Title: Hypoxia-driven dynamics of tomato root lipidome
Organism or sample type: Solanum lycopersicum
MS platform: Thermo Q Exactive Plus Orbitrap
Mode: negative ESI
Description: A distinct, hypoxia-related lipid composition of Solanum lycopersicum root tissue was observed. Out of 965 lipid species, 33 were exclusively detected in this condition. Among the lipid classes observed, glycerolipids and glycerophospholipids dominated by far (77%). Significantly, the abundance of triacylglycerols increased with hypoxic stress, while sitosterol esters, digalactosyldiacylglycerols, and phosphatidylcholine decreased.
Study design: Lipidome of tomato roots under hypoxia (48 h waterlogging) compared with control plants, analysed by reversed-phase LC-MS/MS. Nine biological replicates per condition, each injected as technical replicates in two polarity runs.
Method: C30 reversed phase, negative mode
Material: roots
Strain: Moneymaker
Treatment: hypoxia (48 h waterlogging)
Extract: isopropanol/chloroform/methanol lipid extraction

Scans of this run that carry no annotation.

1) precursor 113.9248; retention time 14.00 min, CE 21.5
strong (>30%): 68.994 69.998 113.925
medium (5-30%): 97.930

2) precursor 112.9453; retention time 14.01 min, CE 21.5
strong (>30%): 68.994

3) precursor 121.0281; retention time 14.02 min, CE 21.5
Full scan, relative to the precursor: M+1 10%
strong (>30%): 121.028
medium (5-30%): 71.128
weak (<5%): 53.599 66.528 71.123 77.859 82.456 96.241 97.298

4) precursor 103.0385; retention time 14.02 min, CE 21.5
strong (>30%): 57.033 103.039
medium (5-30%): 59.049 91.910 100.925

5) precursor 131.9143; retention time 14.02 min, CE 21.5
strong (>30%): 115.919
medium (5-30%): 97.265 99.924
weak (<5%): 97.270

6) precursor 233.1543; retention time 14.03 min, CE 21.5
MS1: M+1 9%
strong (>30%): 233.154
weak (<5%): 83.049 164.045 188.941

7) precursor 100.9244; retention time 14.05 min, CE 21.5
strong (>30%): 100.925
weak (<5%): 75.052

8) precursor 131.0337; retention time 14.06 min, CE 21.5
strong (>30%): 87.043 99.924 113.925
medium (5-30%): 53.936 85.065 131.034

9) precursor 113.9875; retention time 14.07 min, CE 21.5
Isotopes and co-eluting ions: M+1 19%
strong (>30%): 68.994 69.998
medium (5-30%): 70.894 97.930 113.987
weak (<5%): 59.049

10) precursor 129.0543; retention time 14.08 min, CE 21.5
strong (>30%): 85.028 89.860 99.925 129.054

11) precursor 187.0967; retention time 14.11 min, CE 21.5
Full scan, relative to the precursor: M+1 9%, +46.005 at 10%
strong (>30%): 125.096 187.097
medium (5-30%): 70.915 70.918 142.897 143.898 158.892 159.892
weak (<5%): 99.924 110.146 113.925 115.919

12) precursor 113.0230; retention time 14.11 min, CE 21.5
strong (>30%): 68.994

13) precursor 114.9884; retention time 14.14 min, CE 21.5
strong (>30%): 68.994 99.924
medium (5-30%): 71.049 97.930 98.860 114.989

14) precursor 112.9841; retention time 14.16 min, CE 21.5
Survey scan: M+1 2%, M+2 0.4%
strong (>30%): 68.994
medium (5-30%): 112.984

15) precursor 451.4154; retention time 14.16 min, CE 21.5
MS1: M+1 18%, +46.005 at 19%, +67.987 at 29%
strong (>30%): 451.415
weak (<5%): 50.027 59.917 79.922 86.904 107.977 174.013

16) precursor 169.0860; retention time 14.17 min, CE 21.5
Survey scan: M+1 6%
strong (>30%): 125.096 169.086
medium (5-30%): 70.510 70.514 80.192 89.443 107.467 111.490 112.208
weak (<5%): 52.489

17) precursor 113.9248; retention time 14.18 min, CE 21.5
strong (>30%): 68.994 69.998 113.925
medium (5-30%): 97.930

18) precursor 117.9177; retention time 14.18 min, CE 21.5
strong (>30%): 99.924 117.918
medium (5-30%): 100.924
weak (<5%): 52.976

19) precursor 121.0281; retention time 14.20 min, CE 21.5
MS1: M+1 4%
strong (>30%): 121.028
weak (<5%): 63.930 94.028 104.923

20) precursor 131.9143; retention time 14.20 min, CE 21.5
strong (>30%): 115.919
medium (5-30%): 99.924
weak (<5%): 100.932

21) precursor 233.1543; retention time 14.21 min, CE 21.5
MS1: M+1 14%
strong (>30%): 233.154
weak (<5%): 154.029 188.941 218.990

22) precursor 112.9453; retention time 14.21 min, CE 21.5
strong (>30%): 68.994
weak (<5%): 69.022

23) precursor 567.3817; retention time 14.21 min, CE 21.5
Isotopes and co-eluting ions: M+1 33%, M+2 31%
strong (>30%): 567.381
medium (5-30%): 521.338
weak (<5%): 63.044 108.967 136.135 221.793 225.068 353.308

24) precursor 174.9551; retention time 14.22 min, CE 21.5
strong (>30%): 146.960
medium (5-30%): 174.955

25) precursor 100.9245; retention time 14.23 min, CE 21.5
strong (>30%): 100.925
weak (<5%): 51.900 81.035

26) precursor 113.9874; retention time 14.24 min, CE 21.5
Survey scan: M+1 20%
strong (>30%): 68.994 69.998
medium (5-30%): 70.893 97.930 113.987

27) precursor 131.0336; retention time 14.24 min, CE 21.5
strong (>30%): 85.064 87.044 99.924 113.925 131.034
medium (5-30%): 50.897

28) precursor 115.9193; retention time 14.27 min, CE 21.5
strong (>30%): 115.919
medium (5-30%): 99.924

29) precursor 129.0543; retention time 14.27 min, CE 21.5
strong (>30%): 52.303 59.306 59.577 85.028 97.262 97.268 105.006

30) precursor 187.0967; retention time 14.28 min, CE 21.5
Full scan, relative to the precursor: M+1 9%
strong (>30%): 125.096 187.097
medium (5-30%): 142.897 143.898 158.892 159.893
weak (<5%): 53.043 67.027 113.924

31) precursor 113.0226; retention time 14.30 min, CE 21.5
strong (>30%): 68.994

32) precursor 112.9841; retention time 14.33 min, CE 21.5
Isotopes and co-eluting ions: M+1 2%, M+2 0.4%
strong (>30%): 68.994
medium (5-30%): 112.984

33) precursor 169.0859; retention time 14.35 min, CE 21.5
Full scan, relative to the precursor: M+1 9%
strong (>30%): 125.096 169.086
medium (5-30%): 62.918 71.049

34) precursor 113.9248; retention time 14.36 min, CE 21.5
strong (>30%): 68.994 69.998 113.925
medium (5-30%): 97.930

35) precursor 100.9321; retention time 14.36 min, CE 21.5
strong (>30%): 100.932
weak (<5%): 57.033

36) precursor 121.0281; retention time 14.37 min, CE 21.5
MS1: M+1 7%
strong (>30%): 121.028
medium (5-30%): 70.879
weak (<5%): 59.798 70.875

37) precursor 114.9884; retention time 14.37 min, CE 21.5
strong (>30%): 68.994 99.924
medium (5-30%): 89.996 97.930 114.989

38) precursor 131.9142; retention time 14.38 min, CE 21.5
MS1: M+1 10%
strong (>30%): 115.919
medium (5-30%): 99.924
weak (<5%): 100.136 100.932

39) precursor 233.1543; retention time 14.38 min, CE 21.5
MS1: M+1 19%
strong (>30%): 233.154
weak (<5%): 83.049 91.058 188.942 200.940 227.743

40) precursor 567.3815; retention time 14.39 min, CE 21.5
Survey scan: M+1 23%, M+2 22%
strong (>30%): 567.381
medium (5-30%): 71.036 71.041 521.337
weak (<5%): 63.044 203.937 422.884
